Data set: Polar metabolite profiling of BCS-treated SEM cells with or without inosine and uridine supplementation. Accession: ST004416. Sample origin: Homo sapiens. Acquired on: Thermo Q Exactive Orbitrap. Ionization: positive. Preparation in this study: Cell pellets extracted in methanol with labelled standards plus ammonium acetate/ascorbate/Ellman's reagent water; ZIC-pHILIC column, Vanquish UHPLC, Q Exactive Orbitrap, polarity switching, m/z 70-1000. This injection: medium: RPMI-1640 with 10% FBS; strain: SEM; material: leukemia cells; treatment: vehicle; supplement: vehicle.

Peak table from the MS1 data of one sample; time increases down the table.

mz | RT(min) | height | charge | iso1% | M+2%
391.044 | 10.42 | 3.5e5 | - | - | -
184.141 | 10.42 | 1.2e5 | - | - | -
403.028 | 10.42 | 9.4e4 | - | - | -
484.129 | 10.44 | 2.5e5 | - | - | -
249.071 | 10.44 | 1.7e5 | - | - | -
310.076 | 10.44 | 1.2e5 | - | - | -
260.196 | 10.44 | 1.0e5 | - | - | -
744.082 | 10.44 | 1.0e5 | - | - | -
375.114 | 10.46 | 4.1e5 | - | - | -
387.033 | 10.46 | 3.7e5 | - | - | -
463.071 | 10.46 | 1.2e5 | - | - | -
172.060 | 10.46 | 1.1e5 | - | - | -
256.175 | 10.46 | 9.5e4 | - | - | -
488.124 | 10.46 | 7.7e4 | - | - | -
790.621 | 10.46 | 6.9e4 | - | - | -
170.081 | 10.46 | 6.3e4 | - | - | -
319.113 | 10.48 | 3.9e5 | - | - | -
173.201 | 10.48 | 2.2e5 | - | - | -
247.056 | 10.48 | 1.9e5 | - | - | -
205.082 | 10.48 | 1.7e5 | - | - | -
358.367 | 10.48 | 7.6e4 | - | - | -
322.295 | 10.48 | 6.8e4 | - | - | -
328.109 | 10.48 | 6.0e4 | - | - | -
307.065 | 10.50 | 8.9e5 | 1 | 12 | -
458.307 | 10.50 | 6.8e4 | - | - | -
158.081 | 10.50 | 6.8e4 | - | - | -
213.123 | 10.50 | 6.2e4 | - | - | -
365.069 | 10.52 | 9.4e5 | - | - | -
130.123 | 10.52 | 7.5e4 | - | - | -
294.116 | 10.52 | 5.8e4 | - | - | -
381.042 | 10.54 | 2.2e5 | - | - | -
463.089 | 10.54 | 1.1e5 | - | - | -
386.037 | 10.54 | 1.0e5 | - | - | -
524.125 | 10.54 | 9.6e4 | - | - | -
267.062 | 10.54 | 8.2e4 | - | - | -
384.295 | 10.54 | 7.5e4 | - | - | -
242.175 | 10.54 | 6.2e4 | - | - | -
470.080 | 10.56 | 9.7e4 | - | - | -
375.053 | 10.56 | 8.5e4 | - | - | -
451.119 | 10.56 | 6.3e4 | - | - | -
155.045 | 10.56 | 5.9e4 | - | - | -
88.112 | 10.58 | 2.9e5 | - | - | -
184.140 | 10.58 | 1.2e5 | - | - | -
422.337 | 10.58 | 8.7e4 | - | - | -
350.156 | 10.58 | 8.3e4 | - | - | -
283.175 | 10.58 | 7.4e4 | - | - | -
189.196 | 10.58 | 7.1e4 | - | - | -
152.071 | 10.58 | 7.0e4 | - | - | -
506.257 | 10.58 | 6.8e4 | - | - | -
81.045 | 10.58 | 6.2e4 | - | - | -
158.045 | 10.60 | 1.8e5 | - | - | -
442.099 | 10.60 | 1.1e5 | - | - | -
269.076 | 10.60 | 8.8e4 | - | - | -
417.064 | 10.60 | 7.5e4 | - | - | -
388.253 | 10.60 | 6.9e4 | - | - | -
163.071 | 10.60 | 6.6e4 | - | - | -
321.092 | 10.62 | 4.2e5 | - | - | -
287.087 | 10.62 | 2.8e5 | - | - | -
275.087 | 10.62 | 2.7e5 | - | - | -
452.150 | 10.62 | 1.2e5 | - | - | -
410.373 | 10.62 | 1.2e5 | - | - | -
241.082 | 10.62 | 1.1e5 | - | - | -
245.077 | 10.62 | 8.9e4 | - | - | -
452.103 | 10.62 | 8.4e4 | - | - | -
412.108 | 10.62 | 6.9e4 | - | - | -
435.219 | 10.62 | 6.3e4 | - | - | -
469.000 | 10.62 | 6.1e4 | - | - | -
153.091 | 10.62 | 5.9e4 | - | - | -
343.053 | 10.63 | 4.3e5 | 1 | 18 | -
470.114 | 10.63 | 2.4e5 | - | - | -
631.170 | 10.63 | 1.6e5 | - | - | -
233.015 | 10.63 | 8.3e4 | - | - | -
449.337 | 10.63 | 8.0e4 | - | - | -
458.114 | 10.63 | 7.9e4 | - | - | -
400.305 | 10.63 | 7.5e4 | - | - | -
169.086 | 10.63 | 6.4e4 | - | - | -
203.062 | 10.63 | 5.7e4 | - | - | -
274.274 | 10.63 | 5.4e4 | - | - | -
447.018 | 10.65 | 7.8e5 | - | - | -
441.066 | 10.65 | 4.7e5 | - | - | -
363.150 | 10.65 | 2.3e5 | - | - | -
475.069 | 10.65 | 1.6e5 | - | - | -
329.048 | 10.65 | 1.1e5 | - | - | -
344.227 | 10.65 | 8.5e4 | - | - | -
314.146 | 10.65 | 8.3e4 | - | - | -
213.039 | 10.65 | 6.9e4 | - | - | -
124.039 | 10.65 | 5.8e4 | - | - | -
403.118 | 10.65 | 5.7e4 | - | - | -
330.029 | 10.67 | 2.4e5 | - | - | -
484.276 | 10.67 | 1.9e5 | - | - | -
446.022 | 10.67 | 1.8e5 | - | - | -
432.280 | 10.67 | 5.9e4 | - | - | -
274.055 | 10.67 | 5.3e4 | - | - | -
181.008 | 10.69 | 3.9e5 | - | - | -
404.025 | 10.69 | 1.7e5 | - | - | -
482.997 | 10.69 | 1.1e5 | - | - | -
299.037 | 10.69 | 1.0e5 | - | - | -
290.145 | 10.69 | 8.8e4 | - | - | -
477.368 | 10.69 | 7.8e4 | - | - | -
435.076 | 10.69 | 7.6e4 | - | - | -
113.023 | 10.69 | 7.3e4 | - | - | -
448.050 | 10.69 | 6.8e4 | - | - | -
264.047 | 10.69 | 6.1e4 | - | - | -
292.066 | 10.69 | 5.9e4 | - | - | -
448.022 | 10.71 | 1.3e5 | - | - | -
461.996 | 10.71 | 1.3e5 | - | - | -
323.060 | 10.71 | 9.5e4 | - | - | -
428.384 | 10.71 | 9.2e4 | - | - | -
463.996 | 10.71 | 7.8e4 | - | - | -
264.054 | 10.71 | 7.4e4 | - | - | -
681.482 | 10.71 | 5.9e4 | - | - | -
215.066 | 10.71 | 5.4e4 | - | - | -
278.087 | 10.73 | 8.2e5 | - | - | -
246.985 | 10.73 | 7.3e5 | 1 | 9 | -
321.092 | 10.73 | 4.1e5 | - | - | -
231.097 | 10.73 | 3.4e5 | - | - | -
257.076 | 10.73 | 2.5e5 | - | - | -
249.108 | 10.73 | 2.0e5 | - | - | -
288.071 | 10.73 | 1.2e5 | - | - | -
415.028 | 10.73 | 1.1e5 | - | - | -
265.055 | 10.73 | 1.1e5 | - | - | -
518.257 | 10.73 | 6.8e4 | - | - | -
286.248 | 10.73 | 6.6e4 | - | - | -
542.116 | 10.75 | 1.3e5 | - | - | -
409.059 | 10.75 | 1.0e5 | - | - | -
171.096 | 10.75 | 9.2e4 | - | - | -
334.984 | 10.75 | 8.4e4 | - | - | -
424.088 | 10.75 | 8.1e4 | - | - | -
329.033 | 10.75 | 7.3e4 | - | - | -
304.033 | 10.75 | 6.8e4 | - | - | -
408.006 | 10.75 | 6.4e4 | - | - | -
337.076 | 10.75 | 5.6e4 | - | - | -
104.107 | 10.77 | 6.2e5 | - | - | -
462.992 | 10.77 | 4.1e5 | - | - | -
445.110 | 10.77 | 1.9e5 | - | - | -
560.126 | 10.77 | 1.5e5 | - | - | -
230.027 | 10.77 | 1.2e5 | - | - | -
404.103 | 10.77 | 8.9e4 | - | - | -
304.161 | 10.77 | 6.7e4 | - | - | -
165.018 | 10.77 | 6.4e4 | - | - | -
444.114 | 10.77 | 5.9e4 | - | - | -
354.083 | 10.79 | 2.2e5 | - | - | -
238.038 | 10.79 | 2.0e5 | - | - | -
445.383 | 10.79 | 1.3e5 | - | - | -
291.082 | 10.79 | 9.9e4 | - | - | -
412.108 | 10.79 | 8.0e4 | - | - | -
315.174 | 10.79 | 7.1e4 | - | - | -
358.367 | 10.79 | 6.8e4 | - | - | -
343.084 | 10.79 | 5.8e4 | - | - | -
184.066 | 10.81 | 2.0e5 | - | - | -
194.066 | 10.81 | 5.2e4 | - | - | -
333.042 | 10.83 | 4.2e5 | - | - | -
340.079 | 10.83 | 1.8e5 | - | - | -
525.090 | 10.83 | 9.5e4 | - | - | -
154.086 | 10.83 | 6.2e4 | - | - | -
182.081 | 10.83 | 6.0e4 | - | - | -
430.089 | 10.83 | 5.9e4 | - | - | -
431.079 | 10.85 | 8.1e4 | - | - | -
286.076 | 10.85 | 6.7e4 | - | - | -
368.315 | 10.85 | 5.5e4 | - | - | -
291.032 | 10.87 | 3.4e5 | - | - | -
450.066 | 10.87 | 2.2e5 | - | - | -
184.066 | 10.87 | 1.9e5 | - | - | -
449.034 | 10.87 | 1.5e5 | - | - | -
407.081 | 10.87 | 9.3e4 | - | - | -
374.052 | 10.87 | 7.0e4 | - | - | -
493.080 | 10.87 | 6.2e4 | - | - | -
176.139 | 10.87 | 5.7e4 | - | - | -
328.087 | 10.89 | 3.6e5 | - | - | -
303.032 | 10.89 | 2.7e5 | - | - | -
444.079 | 10.89 | 2.6e5 | - | - | -
364.098 | 10.89 | 2.3e5 | 1 | 26 | -
432.055 | 10.89 | 2.3e5 | - | - | -
392.062 | 10.89 | 1.9e5 | - | - | -
740.010 | 10.89 | 1.3e5 | - | - | -
214.032 | 10.89 | 1.2e5 | - | - | -
426.103 | 10.89 | 1.1e5 | - | - | -
443.082 | 10.89 | 8.9e4 | - | - | -
389.070 | 10.89 | 6.8e4 | - | - | -
171.029 | 10.89 | 6.5e4 | - | - | -
391.066 | 10.89 | 6.3e4 | - | - | -
432.280 | 10.89 | 5.9e4 | - | - | -
199.024 | 10.89 | 5.5e4 | - | - | -
427.100 | 10.91 | 4.4e5 | 1 | 21 | -
233.026 | 10.91 | 2.7e5 | - | - | -
359.059 | 10.91 | 1.0e5 | - | - | -
524.106 | 10.91 | 8.4e4 | - | - | -
298.076 | 10.91 | 8.1e4 | - | - | -
218.047 | 10.91 | 7.4e4 | - | - | -
409.089 | 10.91 | 6.4e4 | - | - | -
337.329 | 10.91 | 5.3e4 | - | - | -
746.098 | 10.93 | 3.9e5 | 1 | 30 | -
338.071 | 10.93 | 3.0e5 | - | - | -
477.085 | 10.93 | 2.9e5 | 1 | 21 | -
211.019 | 10.93 | 8.3e4 | - | - | -
311.060 | 10.93 | 6.7e4 | - | - | -
360.053 | 10.93 | 6.3e4 | - | - | -
130.086 | 10.93 | 6.3e4 | - | - | -
347.072 | 10.95 | 2.5e5 | - | - | -
236.057 | 10.95 | 1.2e5 | - | - | -
